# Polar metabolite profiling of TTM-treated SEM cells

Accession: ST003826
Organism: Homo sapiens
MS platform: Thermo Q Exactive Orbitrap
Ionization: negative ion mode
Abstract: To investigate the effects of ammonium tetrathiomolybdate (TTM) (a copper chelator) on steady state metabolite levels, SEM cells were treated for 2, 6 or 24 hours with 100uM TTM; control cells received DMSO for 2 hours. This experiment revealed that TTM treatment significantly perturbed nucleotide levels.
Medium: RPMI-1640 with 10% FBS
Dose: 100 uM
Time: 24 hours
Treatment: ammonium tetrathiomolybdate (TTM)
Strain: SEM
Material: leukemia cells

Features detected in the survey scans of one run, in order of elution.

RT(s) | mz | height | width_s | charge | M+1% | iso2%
803 | 149.009 | 3.1e5 | 50 | - | - | -
803 | 339.035 | 2.5e5 | 115 | - | - | -
804 | 367.051 | 6.8e5 | 45 | - | - | -
804 | 350.036 | 4.5e5 | 14 | - | - | -
806 | 174.988 | 7.4e5 | 11 | - | - | -
806 | 257.981 | 2.9e5 | 6 | - | - | -
806 | 475.072 | 2.3e5 | 101 | - | - | -
807 | 263.021 | 1.7e6 | 7 | - | - | -
807 | 249.042 | 1.3e6 | 6 | - | - | -
807 | 217.035 | 1.1e6 | 25 | - | - | -
807 | 361.041 | 1.0e6 | 90 | - | - | -
807 | 270.025 | 1.0e6 | 31 | - | - | -
807 | 316.031 | 8.9e5 | 28 | - | - | -
807 | 351.037 | 7.5e5 | 8 | - | - | -
807 | 394.062 | 5.2e5 | 21 | - | - | -
807 | 355.030 | 4.2e5 | 198 | - | - | -
807 | 307.048 | 4.1e5 | 4 | - | - | -
807 | 445.062 | 3.9e5 | 69 | - | - | -
807 | 353.052 | 3.8e5 | 5 | - | - | -
807 | 400.051 | 3.0e5 | 89 | - | - | -
807 | 209.976 | 2.8e5 | 7 | - | - | -
807 | 447.041 | 2.1e5 | 63 | - | - | -
808 | 265.019 | 2.2e6 | 15 | 1 | 10 | -
808 | 359.025 | 1.3e6 | 39 | 1 | 13 | -
808 | 154.998 | 9.3e5 | 28 | - | - | -
808 | 327.035 | 7.1e5 | 106 | - | - | -
808 | 415.051 | 3.9e5 | 90 | - | - | -
808 | 281.030 | 3.0e5 | 53 | - | - | -
808 | 328.030 | 2.9e5 | 101 | - | - | -
808 | 463.072 | 2.9e5 | 68 | - | - | -
808 | 427.051 | 2.7e5 | 20 | - | - | -
808 | 376.051 | 2.7e5 | 31 | - | - | -
808 | 384.057 | 2.5e5 | 125 | - | - | -
808 | 304.039 | 2.5e5 | 24 | - | - | -
809 | 187.024 | 2.1e6 | 19 | 1 | 8 | -
809 | 248.973 | 2.4e5 | 166 | - | - | -
812 | 331.030 | 2.1e6 | 41 | - | - | -
812 | 433.062 | 4.6e5 | 108 | - | - | -
812 | 407.047 | 4.1e5 | 93 | - | - | -
812 | 388.051 | 3.0e5 | 65 | - | - | -
812 | 399.056 | 2.5e5 | 85 | - | - | -
812 | 226.007 | 2.1e5 | 20 | - | - | -
813 | 210.004 | 2.2e6 | 15 | 1 | 8 | -
813 | 175.024 | 9.0e5 | 25 | - | - | -
813 | 292.031 | 4.2e5 | 43 | - | - | -
815 | 343.030 | 8.5e5 | 118 | - | - | -
815 | 122.024 | 6.4e5 | 26 | - | - | -
815 | 199.024 | 5.2e5 | 73 | - | - | -
815 | 383.025 | 4.9e5 | 17 | - | - | -
815 | 346.041 | 2.8e5 | 82 | - | - | -
815 | 332.034 | 2.5e5 | 22 | - | - | -
815 | 266.030 | 2.0e5 | 37 | - | - | -
816 | 302.051 | 2.8e6 | 13 | 1 | 13 | -
816 | 140.983 | 2.6e6 | 13 | 1 | 6 | -
816 | 225.004 | 2.2e6 | 20 | - | - | -
816 | 373.041 | 1.9e6 | 36 | 1 | 19 | -
816 | 166.014 | 1.3e6 | 20 | - | - | -
816 | 419.046 | 9.7e5 | 44 | 1 | 19 | -
816 | 287.004 | 8.9e5 | 17 | - | - | -
816 | 342.045 | 6.0e5 | 23 | - | - | -
816 | 240.051 | 5.6e5 | 14 | - | - | -
816 | 449.057 | 3.6e5 | 90 | - | - | -
816 | 487.072 | 2.5e5 | 31 | - | - | -
816 | 310.020 | 2.2e5 | 64 | - | - | -
817 | 210.992 | 6.0e5 | 12 | - | - | -
817 | 355.051 | 5.1e5 | 18 | - | - | -
817 | 283.009 | 3.5e5 | 75 | - | - | -
817 | 364.051 | 3.4e5 | 33 | - | - | -
817 | 285.036 | 2.4e5 | 25 | - | - | -
819 | 262.020 | 3.0e5 | 33 | - | - | -
820 | 264.998 | 2.3e5 | 31 | - | - | -
821 | 364.991 | 2.8e6 | 8 | 1 | 14 | -
821 | 351.037 | 1.7e6 | 8 | - | - | -
821 | 321.027 | 1.1e6 | 5 | - | - | -
821 | 257.981 | 9.7e5 | 8 | - | - | -
821 | 207.014 | 7.9e5 | 6 | - | - | -
821 | 381.047 | 3.1e5 | 17 | - | - | -
823 | 282.025 | 5.0e5 | 27 | - | - | -
823 | 302.015 | 2.9e5 | 20 | - | - | -
825 | 263.021 | 3.1e6 | 8 | - | - | -
825 | 198.988 | 2.1e6 | 14 | 1 | 10 | -
825 | 246.990 | 1.4e6 | 5 | - | - | -
825 | 323.025 | 6.4e5 | 38 | - | - | -
825 | 335.043 | 5.4e5 | 9 | - | - | -
825 | 319.013 | 3.0e5 | 9 | - | - | -
825 | 270.938 | 2.9e5 | 18 | - | - | -
827 | 151.003 | 1.3e6 | 33 | - | - | -
827 | 334.041 | 1.1e6 | 23 | - | - | -
827 | 377.036 | 5.1e5 | 96 | - | - | -
827 | 431.046 | 3.4e5 | 123 | - | - | -
827 | 491.067 | 2.1e5 | 86 | - | - | -
827 | 382.041 | 2.1e5 | 90 | - | - | -
828 | 194.993 | 5.1e5 | 50 | - | - | -
828 | 385.041 | 4.0e5 | 98 | - | - | -
829 | 113.024 | 4.4e5 | 32 | - | - | -
829 | 315.047 | 4.3e5 | 26 | - | - | -
829 | 208.025 | 2.4e5 | 110 | - | - | -
829 | 309.025 | 2.1e5 | 98 | - | - | -
830 | 123.009 | 8.3e5 | 38 | - | - | -
830 | 365.036 | 3.7e5 | 75 | - | - | -
